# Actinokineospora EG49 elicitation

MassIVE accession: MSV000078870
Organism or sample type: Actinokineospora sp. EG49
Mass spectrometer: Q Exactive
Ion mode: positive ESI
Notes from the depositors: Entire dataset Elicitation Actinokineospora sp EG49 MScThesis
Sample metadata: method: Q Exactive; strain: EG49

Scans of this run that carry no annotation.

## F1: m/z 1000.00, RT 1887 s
57.070; 114
58.065; 999
59.049; 61
59.073; 63
62.929; 368
64.927; 156
70.065; 88
71.086; 127
88.076; 142
103.075; 45
121.966; 62
136.021; 43
149.023; 604
413.266; 167

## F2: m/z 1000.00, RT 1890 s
57.070; 152
58.065; 895
59.049; 51
59.073; 54
62.929; 326
64.927; 134
70.065; 74
71.086; 169
88.076; 116
121.966; 55
149.023; 999
150.027; 64
413.266; 425
414.269; 89

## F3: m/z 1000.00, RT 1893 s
57.070; 95
58.065; 999
59.049; 45
59.073; 68
62.929; 307
64.927; 124
70.065; 66
71.086; 89
74.096; 46
88.076; 117
103.075; 42
121.966; 61
149.023; 480
413.266; 71

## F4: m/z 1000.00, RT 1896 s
57.070; 113
58.065; 999
59.049; 71
59.073; 68
62.929; 374
64.927; 159
70.065; 88
71.086; 112
88.076; 147
103.075; 50
121.966; 73
149.023; 539
393.297; 55
413.265; 172

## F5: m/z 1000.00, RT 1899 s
57.070; 78
58.065; 999
59.049; 63
59.073; 69
62.929; 364
64.927; 162
70.065; 90
71.086; 62
88.076; 146
91.054; 48
103.075; 55
121.966; 71
149.023; 207
413.266; 59

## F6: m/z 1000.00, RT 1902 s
58.065; 999
59.049; 43
59.073; 73
60.045; 40
62.929; 321
64.927; 151
70.065; 72
74.096; 50
88.076; 139
103.075; 43
121.966; 83

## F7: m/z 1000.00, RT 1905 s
55.055; 40
57.070; 40
58.065; 999
59.049; 54
59.073; 58
62.929; 417
64.927; 172
70.065; 72
74.096; 45
88.076; 145
91.054; 43
103.075; 48
121.966; 69
149.023; 41

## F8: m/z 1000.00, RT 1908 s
58.065; 999
59.049; 70
59.073; 75
62.929; 384
64.927; 185
70.065; 79
74.096; 48
88.076; 151
91.054; 44
103.075; 46
121.966; 78
136.021; 42
149.023; 41

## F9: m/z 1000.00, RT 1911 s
58.065; 999
59.049; 44
59.073; 67
60.045; 41
62.929; 364
64.927; 148
70.065; 74
74.096; 47
88.076; 170
103.075; 45
121.966; 74

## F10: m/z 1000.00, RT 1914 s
57.070; 41
58.065; 999
59.049; 66
59.073; 65
62.929; 398
64.927; 171
70.065; 85
72.044; 41
74.096; 51
88.076; 143
103.075; 58
121.966; 78
136.021; 43

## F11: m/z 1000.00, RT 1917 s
57.070; 41
58.065; 999
59.049; 64
59.073; 72
62.929; 412
64.927; 173
70.065; 73
74.096; 51
88.076; 140
91.054; 45
103.075; 49
121.966; 81
136.021; 46

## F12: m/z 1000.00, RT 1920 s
58.065; 999
59.049; 60
59.073; 63
62.929; 387
64.927; 171
70.065; 80
74.096; 41
88.076; 156
103.075; 49
121.966; 84
